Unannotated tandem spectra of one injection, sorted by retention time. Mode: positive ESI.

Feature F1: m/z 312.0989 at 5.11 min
124.059  32 / 153.019  26 / 168.009  27 / 176.940  36 / 179.099  19 / 189.051  26 / 209.136  20 / 224.016  24 / 236.170  34 / 253.140  27 / 254.247  27 / 276.911  27 / 295.019  21 / 300.069  100

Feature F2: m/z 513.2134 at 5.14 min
132.984  12 / 243.099  17 / 245.083  11 / 246.084  13 / 271.087  100 / 271.165  12 / 272.095  14 / 273.115  23 / 289.084  13 / 290.100  13 / 349.002  14 / 388.782  12 / 389.061  13 / 403.054  12

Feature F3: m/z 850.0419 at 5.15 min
135.002  68 / 246.922  38 / 316.656  49 / 327.918  41 / 432.002  38 / 458.040  41 / 491.907  42 / 532.838  42 / 561.127  41 / 586.822  43 / 675.985  42 / 807.146  40 / 808.016  100 / 809.449  65

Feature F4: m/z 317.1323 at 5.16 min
125.028  52 / 141.011  49 / 154.934  43 / 168.012  33 / 186.012  35 / 253.055  46 / 253.958  49 / 255.060  48 / 257.051  36 / 286.154  34 / 300.018  33 / 300.068  100 / 301.057  34 / 315.075  43

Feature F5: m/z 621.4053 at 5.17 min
123.084  23 / 125.055  26 / 161.045  22 / 174.944  20 / 222.090  19 / 338.886  19 / 346.183  23 / 364.874  18 / 369.887  19 / 374.128  22 / 386.956  24 / 494.892  23 / 495.831  19 / 619.402  100

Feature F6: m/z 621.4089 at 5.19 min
129.992  29 / 170.942  33 / 175.147  27 / 194.920  31 / 201.115  46 / 232.129  25 / 236.930  24 / 240.951  32 / 246.041  29 / 293.143  25 / 374.860  33 / 409.228  25 / 562.997  27 / 619.404  100

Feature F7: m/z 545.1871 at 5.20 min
146.059  92 / 165.066  65 / 174.088  77 / 175.088  80 / 176.082  55 / 199.108  54 / 213.099  75 / 218.079  100 / 244.090  59 / 256.077  80 / 283.092  62 / 302.093  52 / 303.115  54 / 312.994  54

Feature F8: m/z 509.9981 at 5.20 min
128.955  19 / 195.056  24 / 198.841  27 / 207.032  30 / 214.140  24 / 218.916  19 / 244.106  27 / 271.088  100 / 292.856  22 / 299.068  22 / 300.901  31 / 348.995  23 / 377.153  23 / 425.184  20

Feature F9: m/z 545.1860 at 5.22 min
148.079  42 / 156.957  49 / 174.079  73 / 176.069  76 / 177.077  78 / 184.073  69 / 186.055  100 / 186.093  46 / 212.091  47 / 213.069  56 / 219.071  43 / 230.108  69 / 239.095  44 / 283.098  79

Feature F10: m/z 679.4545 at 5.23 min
119.102  15 / 250.179  13 / 252.966  12 / 257.092  12 / 270.035  15 / 393.167  14 / 414.900  13 / 424.293  11 / 430.300  12 / 495.968  15 / 670.210  12 / 677.055  11 / 677.754  12 / 679.462  100

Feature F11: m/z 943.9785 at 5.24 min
133.088  40 / 271.088  100 / 328.932  34 / 336.151  44 / 398.239  50 / 526.029  38 / 542.989  57 / 554.238  38 / 589.120  46 / 618.843  38 / 661.782  38 / 673.130  37 / 719.680  62 / 825.303  42

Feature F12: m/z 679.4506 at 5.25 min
229.076  6 / 293.221  6 / 300.902  6 / 325.152  7 / 389.128  7 / 425.065  7 / 455.837  7 / 467.210  7 / 491.555  7 / 539.133  6 / 540.266  6 / 636.334  6 / 657.457  6 / 679.459  100

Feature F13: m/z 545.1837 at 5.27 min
146.062  84 / 148.075  75 / 158.973  88 / 176.075  96 / 179.035  75 / 186.091  86 / 212.175  75 / 256.085  78 / 316.830  86 / 328.051  82 / 353.891  80 / 415.103  100 / 425.208  82 / 433.954  82

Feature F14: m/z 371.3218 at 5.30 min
103.134  17 / 134.935  10 / 140.914  14 / 192.977  13 / 211.202  9 / 216.004  18 / 226.873  12 / 267.946  13 / 268.264  100 / 269.265  19 / 270.241  9 / 270.277  14 / 315.106  12 / 348.036  10

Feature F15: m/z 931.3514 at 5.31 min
146.060  4 / 147.043  3 / 219.066  15 / 220.071  6 / 231.068  3 / 259.061  15 / 275.130  4 / 315.122  5 / 410.125  88 / 411.128  26 / 412.133  7 / 466.188  100 / 467.191  27 / 468.191  5

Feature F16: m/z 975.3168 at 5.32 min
106.063  14 / 146.069  11 / 238.052  12 / 319.090  25 / 320.094  12 / 354.128  10 / 466.177  13 / 472.109  10 / 483.989  9 / 488.171  25 / 489.179  19 / 510.149  100 / 511.152  25 / 609.264  11

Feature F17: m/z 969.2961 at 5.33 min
299.022  31 / 319.092  73 / 333.104  37 / 460.139  59 / 466.194  100 / 467.186  36 / 479.162  53 / 488.177  60 / 489.180  35 / 510.147  79 / 522.138  39 / 540.152  70 / 752.371  38 / 969.299  55

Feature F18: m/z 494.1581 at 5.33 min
118.069  35 / 204.028  35 / 219.070  100 / 259.064  45 / 274.990  35 / 287.074  35 / 311.098  36 / 315.095  50 / 323.041  65 / 333.158  38 / 333.251  35 / 334.102  35 / 410.170  39 / 466.192  35

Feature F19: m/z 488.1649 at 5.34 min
128.043  27 / 146.061  35 / 186.022  28 / 219.068  47 / 231.026  24 / 231.066  36 / 235.003  26 / 259.064  28 / 285.039  28 / 354.132  68 / 355.113  54 / 373.131  28 / 411.123  44 / 488.170  100

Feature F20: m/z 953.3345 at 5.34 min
354.132  14 / 355.116  7 / 356.115  2 / 410.119  3 / 411.127  2 / 466.187  4 / 488.170  100 / 489.172  32 / 490.173  7

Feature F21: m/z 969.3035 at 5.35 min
219.069  47 / 319.101  56 / 333.096  50 / 410.131  58 / 454.161  47 / 460.141  65 / 466.186  87 / 467.200  44 / 468.182  48 / 478.145  43 / 479.154  56 / 488.163  100 / 496.174  47 / 510.149  54

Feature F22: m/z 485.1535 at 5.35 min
157.021  43 / 219.069  92 / 222.044  43 / 232.113  49 / 259.060  74 / 293.071  49 / 313.078  37 / 315.084  49 / 345.066  37 / 354.128  42 / 355.115  94 / 356.120  37 / 410.125  100 / 411.122  52

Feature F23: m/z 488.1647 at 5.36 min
133.009  33 / 148.082  49 / 157.027  31 / 219.060  42 / 261.074  31 / 271.194  32 / 306.046  31 / 313.079  30 / 339.160  28 / 354.131  59 / 355.117  100 / 460.155  35 / 465.121  29 / 488.158  60

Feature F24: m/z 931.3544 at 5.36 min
118.066  6 / 146.059  6 / 219.067  23 / 231.066  9 / 259.061  13 / 260.067  6 / 315.125  6 / 364.113  8 / 410.126  73 / 411.128  22 / 412.125  6 / 466.188  100 / 467.187  31 / 468.196  8

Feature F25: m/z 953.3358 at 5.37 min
129.030  11 / 133.982  11 / 336.128  13 / 355.099  10 / 355.131  22 / 437.186  12 / 438.198  11 / 467.171  10 / 487.758  11 / 488.169  100 / 489.175  39 / 528.944  10 / 538.231  10 / 887.093  10

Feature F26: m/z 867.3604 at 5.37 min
120.853  4 / 165.014  4 / 366.918  3 / 370.261  4 / 437.200  3 / 450.700  3 / 452.261  3 / 453.169  100 / 453.232  4 / 454.173  18 / 455.170  10 / 456.183  7 / 630.072  3 / 656.237  3

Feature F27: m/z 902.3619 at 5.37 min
192.985  10 / 220.944  11 / 265.080  10 / 319.106  13 / 379.111  11 / 400.075  10 / 437.196  100 / 439.207  21 / 441.825  10 / 510.139  12 / 540.112  10 / 540.144  15 / 551.097  11 / 754.880  16

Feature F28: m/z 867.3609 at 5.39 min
250.059  7 / 311.228  8 / 398.389  7 / 437.184  12 / 453.078  9 / 453.169  100 / 453.224  8 / 454.173  21 / 455.162  17 / 456.177  8 / 466.182  7 / 603.193  6 / 619.273  6 / 749.497  6

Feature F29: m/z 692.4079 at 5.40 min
116.072  36 / 243.947  37 / 250.103  23 / 327.226  25 / 348.876  28 / 367.131  23 / 396.750  39 / 437.195  100 / 438.197  38 / 439.189  31 / 456.163  28 / 481.274  31 / 533.766  27 / 611.994  30

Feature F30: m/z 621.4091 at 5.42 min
142.970  60 / 204.030  60 / 207.998  87 / 240.043  100 / 325.960  60 / 341.095  68 / 342.880  92 / 353.299  55 / 371.891  87 / 371.945  70 / 442.059  66 / 475.198  62 / 565.128  77 / 618.471  58

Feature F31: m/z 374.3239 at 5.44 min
162.034  4 / 183.135  40 / 183.874  40 / 212.010  28 / 212.941  24 / 218.851  28 / 255.006  41 / 255.155  20 / 255.234  100 / 256.088  48 / 256.241  72 / 257.252  34 / 259.078  30 / 297.091  25

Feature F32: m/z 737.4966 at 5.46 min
129.036  14 / 208.955  14 / 225.048  12 / 308.167  12 / 308.859  13 / 326.895  15 / 347.892  11 / 376.801  14 / 437.185  14 / 448.286  11 / 482.239  13 / 712.372  12 / 725.012  11 / 737.504  100

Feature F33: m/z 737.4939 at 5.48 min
113.024  9 / 128.953  8 / 132.040  11 / 261.116  11 / 282.915  8 / 371.162  9 / 427.184  8 / 464.228  9 / 467.937  9 / 472.845  8 / 565.140  9 / 593.461  8 / 735.505  12 / 737.504  100

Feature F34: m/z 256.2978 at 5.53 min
104.869  60 / 105.075  62 / 135.125  87 / 155.025  62 / 156.073  51 / 170.009  100 / 179.072  84 / 228.134  38 / 239.935  76 / 240.268  82

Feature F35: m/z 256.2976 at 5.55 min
139.007  24 / 151.995  17 / 197.102  7 / 213.056  21 / 228.044  26 / 234.933  26 / 256.301  100

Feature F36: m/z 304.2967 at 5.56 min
101.950  21 / 122.993  24 / 173.869  30 / 181.952  30 / 182.095  26 / 202.874  25 / 212.239  100 / 213.249  23 / 220.959  23 / 226.026  23 / 226.130  10 / 245.919  26 / 304.296  55

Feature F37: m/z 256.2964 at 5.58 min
120.088  59 / 165.068  73 / 183.100  100 / 213.054  89 / 219.942  84

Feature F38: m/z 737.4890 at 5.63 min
255.973  47 / 343.200  36 / 355.945  37 / 383.853  38 / 417.815  36 / 430.237  43 / 541.834  41 / 554.719  39 / 583.091  39 / 587.603  39 / 620.219  42 / 684.912  47 / 735.476  53 / 735.506  100

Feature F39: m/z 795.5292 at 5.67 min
106.948  70 / 367.227  70 / 459.929  76 / 475.180  59 / 494.776  52 / 512.814  61 / 551.205  74 / 563.223  94 / 613.161  72 / 619.907  80 / 653.624  100 / 698.706  70 / 704.653  61 / 732.319  67

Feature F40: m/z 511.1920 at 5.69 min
156.127  6 / 216.174  6 / 269.026  7 / 269.073  64 / 270.073  17 / 287.083  100 / 288.082  30 / 297.066  28 / 298.068  9 / 315.079  18 / 316.081  15 / 350.135  13 / 368.141  38 / 369.139  11

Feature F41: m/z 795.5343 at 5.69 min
145.010  12 / 239.069  9 / 359.140  9 / 359.933  9 / 389.261  9 / 496.961  9 / 510.824  9 / 524.171  7 / 540.936  7 / 555.165  19 / 615.939  7 / 629.094  10 / 630.062  9 / 795.543  100

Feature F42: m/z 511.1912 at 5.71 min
162.042  6 / 185.066  6 / 268.885  6 / 269.071  71 / 270.077  16 / 286.144  6 / 287.084  100 / 288.089  28 / 297.067  26 / 298.067  17 / 315.077  26 / 351.138  9 / 368.137  25 / 369.143  27

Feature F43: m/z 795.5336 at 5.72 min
129.988  10 / 357.148  11 / 362.899  18 / 379.092  15 / 431.937  13 / 448.038  12 / 469.738  16 / 548.703  12 / 552.210  17 / 590.725  11 / 600.829  12 / 692.198  11 / 765.945  13 / 795.542  100

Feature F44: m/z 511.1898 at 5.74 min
149.064  10 / 155.003  10 / 158.968  10 / 232.138  11 / 259.097  11 / 269.072  65 / 287.083  100 / 288.086  21 / 297.067  13 / 315.084  20 / 366.053  11 / 368.135  13 / 369.144  14 / 387.242  11

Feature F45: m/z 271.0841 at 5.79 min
125.052  14 / 128.928  15 / 138.009  17 / 139.087  13 / 161.859  19 / 183.082  18 / 187.089  19 / 215.071  13 / 227.122  19 / 242.086  17 / 243.092  18 / 245.105  18 / 268.044  14 / 271.087  100

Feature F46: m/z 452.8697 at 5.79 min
115.054  39 / 157.039  38 / 157.100  100 / 169.068  43 / 199.150  50 / 240.074  33 / 242.064  33 / 254.063  35 / 256.078  35 / 257.094  47 / 289.135  30 / 341.225  42 / 354.831  33 / 432.905  30

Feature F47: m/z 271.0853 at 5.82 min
157.077  44 / 203.030  15 / 204.013  23 / 228.095  5 / 228.983  32 / 243.084  47 / 266.963  40 / 271.086  100

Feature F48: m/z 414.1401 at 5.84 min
154.941  10 / 212.022  11 / 216.965  10 / 249.119  10 / 269.073  100 / 270.070  14 / 287.083  77 / 288.087  21 / 296.074  11 / 297.075  26 / 315.077  13 / 330.127  10 / 357.156  13 / 396.426  11

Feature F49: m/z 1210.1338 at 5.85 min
107.965  21 / 119.894  25 / 132.991  28 / 235.941  23 / 248.168  22 / 278.238  25 / 289.156  100 / 291.156  24 / 458.121  25 / 638.776  26 / 865.894  29 / 870.662  28 / 878.266  24 / 943.979  25

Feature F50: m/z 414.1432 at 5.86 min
107.971  28 / 115.079  33 / 175.031  23 / 216.081  27 / 225.858  27 / 241.080  33 / 269.078  57 / 287.081  100 / 288.086  50 / 289.101  27 / 296.262  24 / 315.075  23 / 369.152  23 / 388.826  26

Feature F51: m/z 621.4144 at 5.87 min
134.998  21 / 226.955  21 / 280.883  21 / 302.890  20 / 311.123  18 / 330.905  18 / 426.806  19 / 497.743  18 / 524.167  18 / 591.378  24 / 596.651  23 / 597.167  18 / 619.419  20 / 621.413  100

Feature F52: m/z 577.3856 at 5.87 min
95.087  20 / 107.965  12 / 134.095  11 / 263.906  10 / 278.088  18 / 300.149  11 / 303.195  19 / 314.944  11 / 330.855  17 / 351.178  12 / 398.874  14 / 426.847  15 / 575.378  13 / 577.391  100

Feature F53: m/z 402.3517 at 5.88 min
142.110  23 / 183.065  33 / 199.113  25 / 211.946  21 / 230.848  29 / 242.045  21 / 282.711  25 / 283.264  100 / 284.283  35 / 285.266  32 / 386.255  21 / 387.191  30 / 400.211  23 / 402.356  29

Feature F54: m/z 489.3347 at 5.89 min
214.950  50 / 222.913  88 / 222.975  52 / 256.850  72 / 258.946  58 / 305.928  100 / 306.304  58 / 336.829  75 / 359.204  53 / 377.996  83 / 417.165  72 / 420.187  52 / 437.202  63 / 470.127  52

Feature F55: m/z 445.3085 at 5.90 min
129.990  13 / 161.101  17 / 241.015  13 / 260.907  13 / 267.927  15 / 291.013  13 / 309.955  15 / 324.327  12 / 325.335  12 / 365.181  24 / 368.154  15 / 404.238  13 / 405.163  15 / 445.313  100

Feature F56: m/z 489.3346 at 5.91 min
133.053  34 / 158.923  35 / 233.097  25 / 245.124  24 / 268.846  32 / 281.884  27 / 302.014  29 / 347.094  36 / 365.142  31 / 367.147  26 / 410.178  24 / 424.154  26 / 449.180  35 / 489.332  100

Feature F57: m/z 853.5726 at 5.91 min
128.955  100 / 134.028  98 / 187.149  65 / 295.755  81 / 301.316  75 / 348.007  69 / 411.873  88 / 447.175  62 / 517.187  71 / 539.067  88 / 666.058  67 / 701.661  69 / 709.713  69 / 793.049  83

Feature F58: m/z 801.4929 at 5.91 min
163.074  26 / 211.908  24 / 230.104  27 / 255.149  26 / 276.894  26 / 287.138  21 / 288.915  21 / 310.835  28 / 389.336  22 / 435.808  21 / 492.101  26 / 562.793  21 / 743.418  21 / 801.483  100

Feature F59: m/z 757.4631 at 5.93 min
164.917  9 / 169.084  8 / 183.065  9 / 213.112  8 / 280.996  9 / 322.241  8 / 371.164  11 / 407.187  8 / 416.820  9 / 592.162  8 / 604.724  8 / 669.849  8 / 717.332  9 / 757.471  100

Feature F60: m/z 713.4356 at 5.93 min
132.077  7 / 206.894  6 / 243.124  7 / 279.916  8 / 348.165  6 / 359.189  10 / 368.147  11 / 372.175  6 / 391.192  7 / 393.285  6 / 450.278  7 / 457.193  8 / 536.335  7 / 713.444  100

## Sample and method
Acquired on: maXis
Sample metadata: material: natural product library compound MLS001140855; method: Bruker maXis qTOF, positive ESI, C18 reversed phase LC-MS/MS; run type: standard
Dataset: NIH Natural Products Library
